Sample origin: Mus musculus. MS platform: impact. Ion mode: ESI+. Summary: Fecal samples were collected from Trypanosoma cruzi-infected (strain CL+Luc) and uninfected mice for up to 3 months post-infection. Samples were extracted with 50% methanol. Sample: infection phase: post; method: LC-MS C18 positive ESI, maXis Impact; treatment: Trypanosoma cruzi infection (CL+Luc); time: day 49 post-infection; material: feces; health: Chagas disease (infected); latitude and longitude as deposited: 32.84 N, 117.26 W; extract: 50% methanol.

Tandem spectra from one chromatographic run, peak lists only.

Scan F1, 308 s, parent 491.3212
84.088 27
128.076 22
128.113 15
130.092 35
183.191 36
255.175 80
256.178 11
259.137 11
304.158 17
327.200 28
360.220 14
404.234 23
405.243 27
410.272 11
428.283 17
445.310 11
473.304 100
474.309 31

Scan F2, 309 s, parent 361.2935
81.078 28
95.092 26
109.107 21
133.107 25
143.090 25
147.086 44
151.080 25
157.106 26
163.082 35
175.079 31
175.116 30
185.100 22
203.111 20
324.293 100
325.297 24
341.321 47
344.263 50
361.290 28

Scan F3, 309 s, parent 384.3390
72.088 14
81.076 5
91.061 5
95.090 4
109.107 5
119.091 7
121.107 5
133.105 6
147.122 5
231.216 6
330.284 6
348.293 100
349.297 30
365.319 36
366.325 13

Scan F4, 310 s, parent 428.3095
85.035 36
107.091 7
121.107 14
133.107 9
135.122 9
137.102 11
144.108 13
147.122 9
151.118 8
159.123 7
213.169 11
221.195 6
231.179 11
249.189 33
250.193 6
333.211 9
351.221 8
428.304 100

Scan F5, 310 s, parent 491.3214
84.087 31
128.075 36
128.113 16
130.092 39
149.103 32
183.192 28
255.173 94
256.176 16
287.176 18
327.199 40
333.183 61
360.223 16
404.232 22
405.238 30
473.306 100
474.311 30
489.320 23
491.316 26

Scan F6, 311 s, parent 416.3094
85.035 44
107.092 13
121.107 11
144.090 9
147.122 11
161.138 14
170.104 25
175.151 8
199.154 8
209.194 14
216.109 60
217.112 12
230.125 12
273.210 34
274.215 8
311.224 12
397.313 9
416.304 100

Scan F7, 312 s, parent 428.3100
85.035 46
95.091 7
107.092 6
119.091 6
121.107 12
133.107 12
135.123 11
137.102 11
144.108 15
147.123 14
149.101 9
151.117 6
203.185 6
213.168 12
231.178 9
249.190 44
351.223 6
428.305 100

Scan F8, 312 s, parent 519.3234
215.122 2
328.205 2
447.296 56
448.299 15
517.352 3
519.316 100

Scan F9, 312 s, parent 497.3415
59.055 5
85.072 5
95.092 5
103.082 16
117.098 6
131.076 100
132.078 10
149.102 61
159.122 8
175.117 9
189.132 16
203.151 6
335.191 6
351.164 6
355.267 6
447.241 6
464.282 8
495.316 9

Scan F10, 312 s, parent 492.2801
131.076 10
149.101 40
158.105 10
159.123 10
169.139 11
174.097 36
175.113 8
189.132 22
215.147 8
243.153 22
255.174 8
259.185 11
287.179 32
289.154 18
333.185 100
334.187 32
465.254 11
473.305 12

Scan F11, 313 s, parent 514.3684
103.082 10
117.096 6
131.076 73
132.080 8
259.185 11
287.182 4
447.297 100

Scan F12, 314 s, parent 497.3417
103.082 26
131.076 100
132.080 9
149.102 38
150.105 6
175.117 5
189.135 15
331.140 4
355.262 4
497.335 4

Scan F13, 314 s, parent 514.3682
103.081 14
112.118 10
117.096 5
131.076 67
132.080 6
146.103 6
189.118 6
259.186 32
260.188 5
287.180 11
370.249 4
447.296 100

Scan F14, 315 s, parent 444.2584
122.065 20
124.081 37
138.097 100
139.101 10
140.113 35
207.154 14
235.149 7
251.180 45
252.185 7
253.196 8
279.176 5

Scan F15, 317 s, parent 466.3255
85.035 28
123.050 49
124.053 6
137.065 3
144.107 11
149.064 4
163.081 5
277.220 15
278.222 3
305.215 53
306.219 14
323.228 3
407.246 13
408.249 5
445.156 3
466.320 100

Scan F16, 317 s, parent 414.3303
85.035 67
95.093 10
107.092 10
109.109 8
119.091 12
123.123 11
133.106 12
144.108 13
147.120 17
149.103 8
159.123 10
161.138 16
175.153 11
185.138 8
213.169 13
271.212 11
395.335 9
414.325 100

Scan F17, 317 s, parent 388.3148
85.035 99
93.077 14
95.090 21
105.076 16
107.091 15
109.105 19
119.092 17
121.108 14
133.107 29
135.121 16
145.107 19
147.123 20
159.123 42
275.205 32
311.225 20
355.268 50
386.194 22
388.310 100

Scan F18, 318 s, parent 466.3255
85.035 47
123.050 79
124.053 4
137.065 4
144.108 11
149.065 3
163.080 7
277.221 17
278.224 4
305.215 75
306.219 16
337.226 3
407.247 16
408.249 4
466.320 100

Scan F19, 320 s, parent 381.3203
72.088 9
123.086 11
135.086 22
147.087 11
149.102 12
151.081 65
163.081 53
175.117 16
177.096 9
178.093 10
247.210 16
257.195 16
275.205 48
292.232 34
346.278 100
347.282 25
363.305 98
364.308 18

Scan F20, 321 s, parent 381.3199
72.088 12
123.086 11
135.086 19
147.086 13
149.103 15
151.081 56
163.081 50
165.096 12
175.117 15
177.097 11
247.212 19
257.196 15
275.206 42
292.231 39
346.278 90
347.281 24
363.305 100
364.306 24

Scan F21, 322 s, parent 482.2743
86.103 9
158.102 20
160.081 6
169.140 12
176.112 55
177.114 8
188.149 17
241.159 10
245.169 12
269.188 7
279.174 8
289.196 41
290.200 12
317.182 22
335.194 100
336.198 17
353.203 73
354.207 12

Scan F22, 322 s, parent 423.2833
107.091 15
109.108 9
121.107 9
130.071 100
145.106 17
147.122 11
149.064 11
159.121 21
161.137 8
168.107 41
180.108 35
181.114 9
185.139 11
293.193 10
341.255 26
351.236 14
405.269 32
406.269 11

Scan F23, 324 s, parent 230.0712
128.068 51
129.071 4
145.071 25
155.058 5
161.048 33
171.031 7
189.043 38
212.062 5
215.044 35
230.068 100

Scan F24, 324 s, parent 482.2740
176.112 7
241.159 8
289.195 7
317.182 21
335.193 100
336.197 13
353.203 75
354.207 11

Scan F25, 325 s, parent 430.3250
85.035 60
109.106 4
121.107 5
135.123 6
139.118 4
144.107 12
149.138 5
153.133 4
205.199 9
223.210 10
251.205 6
269.215 6
287.225 34
288.229 6
325.242 17
326.244 4
353.235 6
430.319 100

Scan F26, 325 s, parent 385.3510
72.088 11
97.107 8
107.092 6
109.106 8
119.091 8
121.107 10
133.107 6
135.123 14
145.105 7
147.123 6
173.137 12
350.309 100
351.312 23
367.334 59
368.337 16
383.244 13
383.297 8
385.347 10

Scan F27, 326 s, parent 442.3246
85.035 15
121.108 13
133.107 11
135.087 8
135.122 10
144.106 8
146.034 10
147.122 9
149.101 13
159.122 12
189.134 9
243.216 14
263.205 16
317.180 23
335.193 100
336.198 22
353.205 61
354.204 10

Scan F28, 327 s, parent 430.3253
85.035 65
135.123 9
144.107 14
145.107 12
149.138 8
153.133 7
159.121 9
205.200 11
223.210 13
251.205 7
287.228 34
288.230 7
325.241 20
355.264 6
356.271 9
395.295 14
413.308 14
430.319 100

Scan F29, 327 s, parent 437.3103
97.107 11
125.102 13
149.101 15
204.179 96
205.183 14
222.190 8
258.192 9
267.212 100
268.214 14
275.214 11
276.200 74
277.203 28
317.182 9
321.221 19
335.193 54
339.231 72
340.238 14
353.205 36

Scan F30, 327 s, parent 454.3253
85.035 27
91.060 9
93.075 9
105.076 13
119.092 9
121.107 8
133.107 10
135.122 10
144.107 11
145.107 11
147.123 14
149.102 21
173.136 10
239.186 12
275.204 20
337.240 9
377.238 8
454.320 100

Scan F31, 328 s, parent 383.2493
81.077 7
105.076 8
107.092 9
119.090 9
133.107 10
135.087 6
135.122 6
145.106 7
151.080 8
173.138 6
275.204 9
346.280 22
347.282 8
350.306 14
363.305 18
364.310 6
381.317 7
383.244 100

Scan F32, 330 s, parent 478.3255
85.035 21
95.091 8
123.051 31
133.108 10
135.123 10
144.104 13
147.122 10
149.101 18
151.082 9
189.134 11
291.235 9
317.184 21
319.232 45
335.194 100
353.202 64
354.208 10
475.299 13
478.320 39

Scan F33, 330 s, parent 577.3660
505.338 31
506.339 9
507.346 2
577.358 100

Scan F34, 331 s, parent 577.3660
505.337 35
506.340 9
507.346 2
577.359 100

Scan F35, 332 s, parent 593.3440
124.081 7
180.107 100
181.110 12
303.175 70
304.178 14
343.169 14
344.176 10
468.253 13
469.257 4

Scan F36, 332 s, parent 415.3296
85.035 37
119.092 20
121.107 13
131.092 14
133.107 16
135.124 15
145.107 28
147.123 17
159.122 30
171.123 13
185.137 15
199.153 18
213.169 38
227.184 19
241.201 14
255.216 20
397.314 100
398.317 34

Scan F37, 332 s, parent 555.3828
103.081 16
117.097 9
131.076 100
132.079 9
166.092 5
277.094 10
455.318 50
456.319 16
523.354 4

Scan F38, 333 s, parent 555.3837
103.082 20
117.096 7
131.076 100
132.080 7
180.105 4
277.096 10
455.315 27
456.320 11
457.329 4

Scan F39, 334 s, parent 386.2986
67.062 3
81.077 12
83.093 7
85.035 5
95.092 44
96.095 4
97.107 6
109.107 50
110.111 5
123.122 14
144.107 14
145.054 4
165.169 26
166.174 3
183.179 29
184.183 5
327.219 3
386.294 100

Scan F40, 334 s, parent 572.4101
103.082 26
117.097 5
131.076 100
132.079 10
175.139 5
189.117 10
247.158 6
471.280 5
489.288 5
505.336 73

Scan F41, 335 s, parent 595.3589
124.081 4
180.107 100
181.110 11
303.174 35
304.177 7
470.267 6

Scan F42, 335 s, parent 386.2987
67.062 6
81.077 16
83.092 7
85.035 8
95.092 66
96.095 4
97.107 10
109.107 49
110.112 6
123.121 16
144.108 16
165.169 25
183.180 28
184.182 4
229.112 4
230.122 5
327.223 4
386.293 100

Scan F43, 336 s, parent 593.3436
124.081 6
180.107 100
181.110 11
303.174 47
304.177 9
343.169 7
344.175 5
468.251 5

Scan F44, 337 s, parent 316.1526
81.076 7
83.093 7
93.077 6
95.092 13
109.108 7
124.082 9
133.105 7
138.097 11
149.136 7
180.106 100
181.111 11
204.037 8
222.048 14
224.065 16
240.061 22
242.074 19
245.228 7
258.067 14

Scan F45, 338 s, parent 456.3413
85.035 36
93.076 4
95.092 5
107.092 4
121.107 12
133.107 4
135.122 12
144.107 11
147.122 5
149.102 5
149.138 6
161.138 4
259.210 7
277.220 26
278.224 6
361.241 6
379.252 8
456.335 100

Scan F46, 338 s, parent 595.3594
180.107 100
181.110 11
303.174 24
304.177 5
305.189 5

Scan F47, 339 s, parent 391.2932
107.092 28
121.107 21
133.107 33
145.106 27
147.122 40
149.138 23
159.122 25
161.138 29
173.139 19
187.153 20
201.170 28
213.167 26
215.184 100
309.264 29
327.272 70
328.277 21
337.257 20
355.268 38

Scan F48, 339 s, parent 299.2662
69.077 25
79.061 21
81.077 78
83.093 55
91.060 32
93.076 42
95.092 100
97.106 45
107.091 39
109.107 63
119.092 35
121.106 52
123.123 40
133.107 57
135.122 65
147.122 55
149.138 37
161.138 43

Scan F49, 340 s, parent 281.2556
69.077 22
79.060 27
81.076 62
83.093 42
91.061 25
93.076 42
95.092 100
97.108 44
105.076 37
107.091 46
109.107 53
119.091 56
121.107 53
123.121 26
133.107 52
135.123 48
147.123 55
149.138 30

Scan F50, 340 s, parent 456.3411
85.035 35
93.076 4
107.091 5
121.107 13
135.123 12
144.107 12
147.122 5
149.102 10
149.138 7
159.122 5
161.138 4
241.199 5
259.208 6
277.221 29
278.225 6
361.240 6
379.251 8
456.335 100

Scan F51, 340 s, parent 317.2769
69.077 29
81.076 50
83.092 57
93.076 35
95.092 100
97.107 48
107.091 53
109.107 78
119.091 38
121.107 63
123.123 41
133.107 59
135.123 64
147.123 52
149.138 42
161.138 36
163.154 27
263.242 34

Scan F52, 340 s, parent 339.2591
95.092 5
156.087 4
180.107 26
182.065 6
224.066 9
228.054 100
229.054 12
230.050 8
240.027 4
240.061 7
242.075 14
282.031 6
321.232 5
337.201 4
339.255 46

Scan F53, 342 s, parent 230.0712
115.060 5
128.068 5
130.034 18
140.055 6
156.087 8
158.066 36
169.057 42
170.065 10
174.043 22
175.026 5
184.081 5
196.081 5
197.089 7
202.037 100
202.074 9
203.042 7
215.044 7
230.068 100

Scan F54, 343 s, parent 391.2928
107.092 25
119.091 27
121.107 30
133.107 37
145.107 39
147.122 61
159.123 48
161.138 67
199.153 32
201.168 39
213.168 30
215.184 58
309.262 63
327.272 53
337.256 41
355.266 100
356.272 24
373.277 32

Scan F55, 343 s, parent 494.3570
85.035 21
123.050 44
124.053 4
144.108 7
163.081 2
305.253 10
333.247 54
334.249 15
351.257 2
435.277 13
436.279 4
494.350 100

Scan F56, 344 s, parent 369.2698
85.035 100
95.091 8
107.089 7
109.108 8
119.091 6
123.124 8
133.107 11
137.101 7
144.108 24
145.104 8
147.122 7
151.082 11
151.117 8
161.138 7
189.169 12
228.052 20
363.151 6
369.271 50

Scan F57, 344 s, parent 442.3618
81.076 3
85.035 57
86.039 3
95.091 4
97.107 3
107.091 3
109.107 4
121.107 3
123.123 3
133.107 3
135.123 3
144.107 14
147.122 3
149.101 4
149.138 2
249.190 5
263.242 3
442.356 100

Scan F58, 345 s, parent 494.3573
85.035 28
123.050 50
124.053 4
137.065 3
144.108 8
149.102 3
163.081 4
305.251 14
306.254 3
333.246 60
334.249 15
435.278 13
436.280 4
494.350 100

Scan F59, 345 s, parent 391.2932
105.076 21
107.091 18
131.091 17
133.107 27
135.122 16
145.107 19
147.122 28
159.122 61
161.138 32
199.154 22
201.167 16
213.169 33
215.184 17
309.262 16
327.271 19
337.258 19
355.267 100
356.271 19

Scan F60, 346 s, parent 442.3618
81.077 3
83.092 5
85.035 75
86.039 4
95.091 5
97.107 3
109.107 5
121.107 5
123.122 4
133.107 3
135.123 4
144.108 14
147.122 5
149.101 13
149.138 4
249.189 4
263.241 6
442.355 100

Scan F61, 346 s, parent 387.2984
95.092 25
107.092 28
119.091 41
121.106 25
133.107 46
135.123 47
145.107 29
147.122 66
149.138 28
159.122 83
161.138 67
173.139 37
177.132 29
185.137 33
199.152 35
213.169 40
337.257 35
369.283 100

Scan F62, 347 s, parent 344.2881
81.077 8
85.035 100
86.037 5
95.092 14
109.107 11
111.086 4
119.092 5
121.106 7
123.122 5
135.123 8
144.106 18
147.125 4
151.085 4
165.023 32
166.028 12
183.183 6
285.210 17
344.285 62

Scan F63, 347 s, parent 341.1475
85.035 36
95.093 4
109.107 4
141.023 4
147.121 5
159.122 4
165.024 100
179.037 5
183.033 15
283.064 12
285.079 9
285.208 8

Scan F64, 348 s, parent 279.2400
79.061 29
81.077 56
91.060 25
93.076 40
95.092 100
105.076 22
107.091 33
109.108 44
119.091 19
121.107 29
131.091 20
133.108 24
135.122 38
145.107 20
149.138 18
161.139 18
261.227 19
279.236 20

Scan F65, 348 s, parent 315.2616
79.061 22
81.076 71
93.076 40
95.092 100
107.091 32
109.107 72
119.091 22
121.107 50
123.122 29
133.107 26
135.123 40
145.107 20
147.122 29
149.138 23
155.112 21
161.138 27
261.226 34
279.236 35

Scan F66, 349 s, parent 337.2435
95.091 1
105.076 1
107.090 2
109.105 1
121.107 1
149.137 1
161.137 1
217.088 1
231.096 2
283.064 11
284.065 1
335.221 13
337.239 100

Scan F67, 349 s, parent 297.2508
79.062 26
81.077 66
83.092 26
93.076 57
95.092 100
105.076 31
107.092 57
109.107 81
119.090 32
121.107 62
123.123 33
125.103 25
133.107 31
135.122 38
147.123 33
149.138 28
261.225 35
279.236 44

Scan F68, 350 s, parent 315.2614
79.061 18
81.077 73
93.076 36
95.092 100
105.076 18
107.091 38
109.107 75
119.092 20
121.107 52
123.123 28
131.092 21
133.107 31
135.122 38
147.122 34
149.139 21
161.138 23
261.227 24
279.235 28

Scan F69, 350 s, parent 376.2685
107.091 36
109.107 34
121.107 29
133.107 44
135.122 82
147.122 75
149.140 35
159.123 27
161.138 63
175.154 30
209.134 27
261.189 31
292.206 49
293.191 26
302.191 56
339.273 49
357.282 100
358.285 33

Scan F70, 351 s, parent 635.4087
563.378 20
564.382 7
565.386 1
635.399 100

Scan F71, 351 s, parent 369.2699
85.035 19
107.090 5
119.091 5
135.121 5
147.117 5
173.144 4
213.169 5
367.248 24
369.266 100

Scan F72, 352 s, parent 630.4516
103.082 14
117.097 10
131.076 100
132.079 8
175.138 6
189.117 11
247.158 5
279.235 4
563.379 32

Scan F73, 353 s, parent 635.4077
563.379 20
564.382 6
565.384 1
635.400 100

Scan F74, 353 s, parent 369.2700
85.036 7
93.077 12
121.109 9
123.049 41
133.107 8
145.106 20
149.067 21
159.124 10
163.079 12
173.138 8
199.151 12
213.171 12
227.092 8
309.259 8
331.229 11
355.266 7
367.248 10
369.266 100
